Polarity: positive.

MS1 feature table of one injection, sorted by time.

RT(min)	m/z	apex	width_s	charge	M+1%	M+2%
2.43	231.169	2.8e4	2	-	-	-
2.43	423.746	2.0e4	2	2	47	-
2.43	601.316	1.5e4	2	1	28	-
2.43	530.293	1.2e4	2	3	105	-
2.43	557.767	8.8e3	3	-	-	-
2.43	397.974	8.3e3	1	-	-	-
2.43	477.216	7.3e3	2	-	-	-
2.43	499.225	7.1e3	2	2	66	-
2.43	568.283	6.5e3	2	-	-	-
2.43	430.224	6.4e3	2	-	-	-
2.43	470.781	6.2e3	2	-	-	-
2.43	553.282	5.7e3	2	3	82	-
2.43	467.622	5.5e3	2	-	-	-
2.43	429.722	3.2e4	2	-	-	-
2.43	464.569	2.2e4	2	3	64	-
2.43	549.758	1.4e4	2	2	56	-
2.43	438.953	1.4e4	2	2	54	-
2.43	284.185	1.4e4	2	-	-	-
2.43	584.938	9.8e3	2	3	88	-
2.43	366.837	9.6e3	2	-	-	-
2.43	505.277	9.2e3	2	3	84	-
2.43	385.202	7.5e3	2	-	-	-
2.43	408.726	7.1e3	3	-	-	-
2.43	713.374	6.7e3	2	2	88	-
2.43	366.681	5.9e3	2	-	-	-
2.43	696.348	5.5e3	2	2	81	-
2.43	476.724	5.2e3	3	1	32	-
2.44	488.565	8.4e3	2	3	68	-
2.44	513.266	1.0e4	1	-	-	-
2.44	321.624	8.0e3	2	-	-	-
2.44	247.775	6.2e3	2	-	-	-
2.44	339.201	5.9e3	2	3	47	-
2.44	373.624	5.8e3	2	-	-	-
2.44	185.024	5.7e3	41	-	-	-
2.45	372.463	1.7e4	2	2	40	-
2.45	496.275	1.7e4	2	3	78	-
2.45	372.708	1.5e4	2	-	-	-
2.45	381.609	1.2e4	2	-	-	-
2.45	155.154	9.7e3	2	-	-	-
2.45	352.184	8.1e3	2	-	-	-
2.45	404.219	2.2e4	2	-	-	-
2.45	605.324	2.1e4	2	-	-	-
2.45	255.945	1.1e4	17	-	-	-
2.45	416.537	9.1e3	2	-	-	-
2.45	404.557	7.5e3	2	-	-	-
2.45	242.097	5.3e3	2	-	-	-
2.45	586.286	5.1e3	2	2	70	-
2.46	548.951	1.2e4	2	3	81	-
2.46	626.785	5.6e3	2	-	-	-
2.46	447.525	3.4e4	2	3	68	-
2.46	382.159	1.4e4	2	1	19	-
2.46	336.145	9.7e3	2	-	-	-
2.46	319.131	9.3e3	2	-	-	-
2.46	670.782	9.2e3	2	2	64	-
2.46	346.230	5.8e3	2	-	-	-
2.47	413.007	2.7e4	2	-	-	-
2.47	412.805	2.4e4	2	-	-	-
2.47	413.210	2.0e4	2	1	24	-
2.47	389.553	1.8e4	3	3	72	-
2.47	335.896	1.3e4	2	2	28	-
2.47	401.813	1.3e4	2	-	-	-
2.47	688.001	1.1e4	2	-	-	-
2.47	579.640	1.1e4	2	3	96	-
2.47	436.195	1.1e4	2	-	-	-
2.47	502.267	1.1e4	3	-	-	-
2.47	463.506	1.0e4	2	-	-	-
2.47	387.963	9.5e3	2	-	-	-
2.47	418.729	9.0e3	3	2	43	-
2.47	486.292	8.8e3	2	-	-	-
2.47	525.489	8.7e3	2	-	-	-
2.47	525.245	8.5e3	2	-	-	-
2.47	388.215	8.2e3	3	-	-	-
2.47	422.579	7.6e3	2	3	63	-
2.47	682.340	7.3e3	2	3	69	-
2.47	417.752	7.3e3	2	-	-	-
2.47	512.012	6.9e3	2	-	-	-
2.47	682.014	6.5e3	2	-	-	-
2.47	700.310	5.9e3	2	-	-	-
2.47	550.631	5.6e3	2	3	119	-
2.47	343.649	5.1e3	1	-	-	-
2.48	617.328	2.6e4	2	1	28	-
2.48	417.245	2.5e4	2	1	29	-
2.48	405.822	2.2e4	2	-	-	-
2.48	443.689	2.2e4	2	2	49	-
2.48	687.668	2.1e4	2	-	-	-
2.48	473.900	1.7e4	2	3	111	-
2.48	454.726	1.4e4	2	-	-	-
2.48	502.012	1.3e4	3	-	-	-
2.48	646.844	1.3e4	2	2	69	-
2.48	401.615	1.2e4	2	-	-	-
2.48	452.551	1.2e4	2	3	63	-
2.48	355.930	1.1e4	3	2	23	-
2.48	516.948	1.1e4	2	3	87	-
2.48	309.173	1.1e4	5	2	30	-
2.48	757.325	1.0e4	2	1	45	-
2.48	413.407	9.9e3	2	-	-	-
2.48	463.253	9.6e3	2	2	70	-
2.48	455.238	9.3e3	2	3	59	-
2.48	402.019	9.0e3	2	-	-	-
2.48	583.828	9.0e3	2	1	30	-
2.48	363.397	9.0e3	3	-	-	-
2.48	717.285	8.7e3	2	2	83	-
2.48	406.015	8.0e3	2	-	-	-
2.48	355.675	7.2e3	3	-	-	-
2.48	356.179	7.0e3	4	-	-	-
2.48	710.344	6.9e3	3	2	81	-
2.48	617.676	6.6e3	2	-	-	-
2.48	301.118	6.0e3	4	-	-	-
2.48	364.155	5.6e3	2	-	-	-
2.48	316.134	5.4e3	1	-	-	-
2.48	491.760	5.3e3	2	2	52	-
2.48	354.405	5.2e3	2	-	-	-
2.48	706.300	3.0e4	2	2	74	-
2.48	483.854	2.6e4	2	3	66	-
2.48	479.203	2.3e4	2	2	35	-
2.48	465.878	2.2e4	2	3	113	-
2.48	304.163	1.7e4	3	-	-	-
2.48	458.772	1.7e4	2	3	49	-
2.48	698.313	1.5e4	2	2	83	-
2.48	725.268	1.2e4	2	2	73	-
2.48	596.317	1.1e4	2	2	55	-
2.48	379.168	1.0e4	2	2	44	-
2.48	478.525	8.7e3	2	3	80	-
2.48	476.526	8.1e3	2	-	-	-
2.48	491.173	6.3e3	2	-	-	-
2.48	498.181	6.2e3	2	2	40	-
2.48	430.887	6.0e3	2	3	66	-
2.48	545.730	5.3e3	2	-	-	-
2.49	715.833	2.0e4	2	2	84	-
2.49	369.484	1.7e4	2	3	57	-
2.49	553.718	1.3e4	2	2	56	-
2.49	367.911	7.3e3	1	-	-	-
2.49	839.368	6.4e3	2	-	-	-
2.49	490.880	5.7e3	1	-	-	-
2.49	368.878	5.1e3	2	3	63	-
2.49	350.876	1.1e4	2	3	56	-
2.49	263.138	9.7e3	2	-	-	-
2.49	525.804	6.7e3	2	2	63	-
2.49	368.163	6.5e3	2	-	-	-
2.50	370.208	2.9e4	2	3	63	-
2.50	554.802	1.1e4	3	2	48	-
2.50	174.022	8.3e3	2	-	-	-
2.50	333.154	5.5e3	1	-	-	-
2.50	361.183	5.4e3	2	-	-	-
2.50	443.259	6.7e3	2	-	-	-
2.50	520.239	5.9e3	2	3	67	-
2.50	385.226	5.5e3	2	-	-	-
2.51	380.214	6.2e3	2	-	-	-
2.51	450.917	2.5e4	2	3	72	-
2.51	501.770	2.2e4	2	-	-	-
2.51	675.866	1.9e4	2	2	81	-
2.51	451.750	1.3e4	2	2	54	-
2.51	338.438	1.3e4	2	2	42	-
2.51	586.823	1.2e4	3	2	57	-
2.51	391.887	1.2e4	2	-	-	-
2.51	667.360	1.1e4	2	2	58	-
2.51	338.690	1.0e4	2	-	-	-
2.51	708.838	7.6e3	2	2	93	-
2.51	457.894	6.6e3	2	-	-	-
2.51	343.925	5.7e3	2	-	-	-
2.52	386.170	2.8e4	2	-	-	-
2.52	316.052	2.6e4	1	-	-	-
2.52	198.940	2.1e4	1	-	-	-
2.52	231.907	1.1e4	21	-	-	-
2.52	364.186	3.3e4	2	-	-	-
2.52	653.302	1.7e4	2	-	-	-
2.52	585.372	7.5e3	2	-	-	-
2.52	448.523	6.5e3	2	3	65	-
2.52	477.058	5.5e3	2	-	-	-
2.52	672.273	5.1e3	2	-	-	-
2.53	745.381	2.3e4	2	1	30	-
2.53	396.669	2.1e4	2	-	-	-
2.53	715.833	2.0e4	2	-	-	-
2.53	389.432	1.6e4	2	-	-	-
2.53	543.538	1.5e4	2	3	63	-
2.53	716.347	1.4e4	3	-	-	-
2.53	314.547	1.2e4	2	-	-	-
2.53	406.155	1.0e4	2	-	-	-
2.53	806.823	9.6e3	2	2	56	-
2.53	383.191	8.1e3	2	-	-	-
2.53	314.746	7.2e3	2	-	-	-
2.53	407.905	6.4e3	2	-	-	-
2.53	417.245	3.1e4	2	-	-	-
2.53	521.734	3.1e4	2	2	61	-
2.53	589.317	3.0e4	2	1	28	20
2.53	528.556	2.6e4	2	3	69	-
2.53	622.294	2.6e4	2	-	-	-
2.53	548.532	2.5e4	2	3	76	-
2.53	842.373	2.4e4	2	1	46	-
2.53	484.873	2.3e4	2	1	12	-
2.53	504.579	2.0e4	2	3	81	-
2.53	398.169	2.0e4	2	-	-	-
2.53	557.252	1.9e4	2	2	62	-
2.53	398.422	1.7e4	2	-	-	-
2.53	457.212	1.7e4	2	2	51	-
2.53	543.210	1.7e4	2	-	-	-
2.53	525.234	1.7e4	1	3	74	-
2.53	304.165	1.6e4	2	-	-	-
2.53	314.346	1.6e4	2	-	-	-
2.53	541.204	1.6e4	2	3	56	-
2.53	398.676	1.5e4	3	-	-	-
2.53	688.361	1.5e4	2	1	33	-
2.53	913.410	1.4e4	2	1	50	-
2.53	485.071	1.4e4	2	-	-	-
2.53	814.308	1.4e4	2	1	38	-
2.53	528.222	1.4e4	2	-	-	-
2.53	787.347	1.3e4	2	2	96	-
2.53	411.652	1.3e4	2	-	-	-
2.53	484.666	1.2e4	3	-	-	-
2.53	314.139	1.0e4	1	-	-	-
2.53	605.833	1.0e4	2	2	40	-
2.53	761.309	9.9e3	2	-	-	-
2.53	537.886	8.3e3	2	-	-	-
2.53	421.694	7.6e3	2	-	-	-
2.53	605.584	7.5e3	2	2	107	-
2.53	568.541	7.4e3	2	3	70	-
2.53	407.656	6.7e3	2	-	-	-
2.53	405.906	6.4e3	2	-	-	-
2.53	822.287	6.4e3	2	2	62	-
2.53	737.842	6.4e3	2	2	74	-
2.53	406.412	6.2e3	2	-	-	-
2.53	454.043	5.9e3	2	-	-	-
2.53	791.816	5.7e3	1	2	138	-
2.53	833.819	5.3e3	1	-	-	-
2.54	613.781	1.3e4	2	2	70	-
2.54	411.900	1.2e4	3	-	-	-
2.54	521.271	1.1e4	2	-	-	-
2.54	400.131	8.8e3	3	2	27	-
2.54	454.249	5.4e3	4	-	-	-
2.54	360.188	5.3e3	2	-	-	-
2.54	268.154	1.8e4	2	-	-	-
2.54	409.521	1.7e4	2	3	66	-
2.54	195.087	1.5e4	3	-	-	-
2.54	307.394	8.9e3	2	-	-	-
2.54	473.672	7.0e3	2	-	-	-
2.54	460.923	6.3e3	2	-	-	-
2.54	591.579	6.0e3	2	-	-	-
2.54	263.138	5.6e3	2	-	-	-
2.55	642.286	2.3e4	2	2	66	-
2.55	499.078	1.7e4	2	-	-	-
2.55	499.278	1.4e4	2	-	-	-
2.55	588.776	1.3e4	2	-	-	-
2.55	498.877	1.2e4	2	-	-	-
2.55	623.596	1.1e4	2	2	43	-
2.55	588.527	1.1e4	2	2	83	-
2.55	623.843	9.6e3	2	-	-	-
2.55	499.482	7.7e3	2	-	-	-
2.55	441.177	7.6e3	2	3	64	-
2.55	623.345	7.6e3	1	-	-	-
2.56	327.200	2.8e4	2	-	-	-
2.56	470.259	8.2e3	3	-	-	-
2.56	490.694	6.4e3	2	-	-	-
2.56	350.183	6.2e3	3	-	-	-
2.56	481.222	2.0e4	2	2	54	-
2.56	470.013	1.8e4	2	-	-	-
2.56	469.764	1.7e4	2	-	-	-
2.56	344.227	1.6e4	3	-	-	-
2.56	421.995	1.1e4	2	2	51	-
2.56	347.022	1.0e4	2	-	-	-
2.56	427.705	1.0e4	2	-	-	-
2.56	347.189	8.7e3	2	-	-	-
2.56	359.149	8.2e3	2	-	-	-
2.56	376.214	7.8e3	1	-	-	-
2.56	538.221	5.4e3	2	-	-	-
2.56	626.011	5.4e3	2	-	-	-
2.57	519.250	2.8e4	2	2	48	-
2.57	424.902	1.6e4	2	3	68	-
2.57	552.266	1.1e4	3	-	-	-
2.57	422.247	9.5e3	2	-	-	-
2.57	376.014	6.1e3	2	-	-	-
2.57	636.848	5.9e3	2	2	60	-
2.57	378.158	3.5e4	2	3	61	-
2.57	570.263	3.2e4	2	2	47	-
2.57	566.732	1.3e4	2	2	46	-
2.57	373.280	8.6e3	2	-	-	-
2.57	558.751	5.9e3	2	-	-	-
2.58	464.247	6.9e3	2	-	-	-
2.58	272.933	6.8e3	3	-	-	-
2.58	295.613	5.1e3	4	-	-	-
2.58	377.551	2.4e4	1	3	57	-
2.58	332.661	1.3e4	2	2	40	-
2.58	565.820	8.6e3	2	2	56	-
2.58	539.267	6.9e3	2	-	-	-
2.58	598.792	6.6e3	2	-	-	-
2.58	410.910	5.8e3	2	-	-	-
2.59	559.356	1.4e4	2	-	-	-
2.59	451.216	1.0e4	3	-	-	-
2.59	406.552	8.5e3	2	-	-	-
2.59	612.976	6.8e3	2	-	-	-
2.59	487.655	6.5e3	2	-	-	-
2.59	513.880	5.4e3	2	-	-	-
2.59	429.502	5.2e3	2	-	-	-
2.59	487.860	5.2e3	2	-	-	-
2.59	602.252	1.5e4	2	2	56	-
2.59	246.170	1.2e4	2	-	-	-
2.59	386.736	1.2e4	2	-	-	-
2.59	460.241	1.1e4	2	-	-	-
2.59	414.487	8.5e3	1	-	-	-
2.59	446.998	7.3e3	2	-	-	-
2.59	295.166	7.1e3	2	-	-	-
2.59	392.232	6.5e3	2	-	-	-
2.59	394.854	6.0e3	2	-	-	-
2.59	301.630	6.0e3	2	-	-	-
2.59	396.512	5.6e3	2	-	-	-
2.59	389.187	5.4e3	2	-	-	-
2.60	344.692	1.8e4	2	-	-	-
2.60	461.272	1.2e4	2	-	-	-
2.60	459.986	9.9e3	3	2	64	-
2.60	770.730	9.5e3	2	2	49	-
2.60	661.062	8.2e3	2	-	-	-
2.60	373.205	5.8e3	2	-	-	-
2.60	554.758	5.7e3	2	-	-	-
2.60	688.368	5.5e3	2	-	-	-
2.60	578.433	5.4e3	1	-	-	-
2.60	733.374	5.3e3	1	-	-	-
2.60	732.329	5.1e3	2	-	-	-
2.60	715.503	3.4e4	2	-	-	-
2.60	994.101	2.8e4	2	-	-	-
2.60	621.077	2.8e4	2	-	-	-
2.60	715.645	2.7e4	2	-	-	-
2.60	621.823	2.7e4	2	-	-	-
2.60	679.072	2.5e4	2	-	-	-
2.60	679.211	2.2e4	3	-	-	-
2.60	792.077	2.0e4	2	-	-	-
2.60	993.100	1.9e4	2	-	-	-
2.60	529.030	1.8e4	2	-	-	-
2.60	678.925	1.8e4	2	-	-	-
2.60	679.356	1.7e4	2	-	-	-
2.60	715.787	1.6e4	3	-	-	-
2.60	621.950	1.6e4	2	-	-	-
2.60	528.780	1.6e4	2	-	-	-
2.60	695.076	1.5e4	2	-	-	-
2.60	834.079	1.4e4	2	-	-	-
2.60	835.081	1.4e4	2	-	-	-
2.60	792.416	1.3e4	2	-	-	-
2.60	791.909	1.3e4	2	3	127	-
2.60	660.770	1.2e4	2	-	-	-
2.60	619.070	1.2e4	2	-	-	-
2.60	831.752	1.2e4	3	3	84	-
2.60	695.220	1.1e4	2	-	-	-
2.60	529.275	1.1e4	3	-	-	-
2.60	694.789	1.1e4	2	-	-	-
2.60	660.633	1.1e4	2	-	-	-
2.60	452.731	1.0e4	3	1	43	-
2.60	660.917	1.0e4	2	-	-	-
2.60	679.499	1.0e4	2	-	-	-
2.60	619.193	9.9e3	2	-	-	-
2.60	997.895	8.8e3	2	-	-	-
2.60	770.562	8.6e3	2	2	64	-
2.60	594.438	8.6e3	2	-	-	-
2.60	423.226	8.1e3	2	-	-	-
2.60	695.366	8.0e3	2	-	-	-
2.60	998.094	7.8e3	2	-	-	-
2.60	840.571	7.6e3	2	3	163	-
2.60	678.780	7.5e3	1	-	-	-
2.60	394.746	7.4e3	2	-	-	-
2.60	456.233	7.2e3	2	-	-	-
2.60	618.949	7.1e3	2	2	71	-
2.60	552.400	6.9e3	2	-	-	-
2.60	626.321	6.9e3	2	-	-	-
2.60	810.586	6.4e3	2	-	-	-
2.60	594.563	6.0e3	2	-	-	-
2.60	363.664	5.8e3	2	-	-	-
2.60	720.925	5.6e3	3	-	-	-
2.60	950.285	5.3e3	2	-	-	-
2.60	791.742	5.3e3	2	-	-	-
2.60	449.749	5.3e3	1	-	-	-
2.61	840.732	1.3e4	3	3	83	-
2.61	505.040	1.2e4	2	-	-	-
2.61	423.424	8.9e3	2	-	-	-
2.61	626.065	8.4e3	2	-	-	-
2.61	831.585	8.3e3	2	3	182	-
2.61	713.214	7.1e3	2	-	-	-
2.61	713.073	7.0e3	2	-	-	-
2.61	552.507	6.5e3	2	-	-	-
2.61	631.050	6.2e3	2	-	-	-
2.61	578.307	6.0e3	2	-	-	-
2.61	548.928	5.8e3	2	3	110	-
2.61	622.070	5.7e3	2	-	-	-
2.61	631.298	5.5e3	2	-	-	-
2.61	425.142	5.4e3	2	-	-	-
2.61	844.413	5.3e3	2	-	-	-
2.61	810.747	5.1e3	2	-	-	-
2.61	505.442	5.1e3	2	-	-	-
2.61	838.411	5.1e3	3	-	-	-
2.61	652.805	1.3e4	2	2	66	-
2.61	505.241	1.0e4	2	-	-	-
2.61	504.839	8.6e3	2	-	-	-
2.61	774.395	7.2e3	2	-	-	-
2.61	272.936	6.2e3	4	-	-	-
2.61	239.969	5.8e3	3	-	-	-
2.62	416.539	2.3e4	2	3	60	-
2.62	398.220	2.1e4	2	-	-	-
2.62	423.728	1.6e4	2	2	46	-
2.62	492.770	1.4e4	1	-	-	-
2.62	492.518	1.2e4	2	-	-	-
2.62	624.807	6.8e3	2	-	-	-
2.62	656.353	6.4e3	2	3	112	-
2.62	546.291	6.3e3	3	-	-	-
2.62	546.617	5.8e3	2	-	-	-
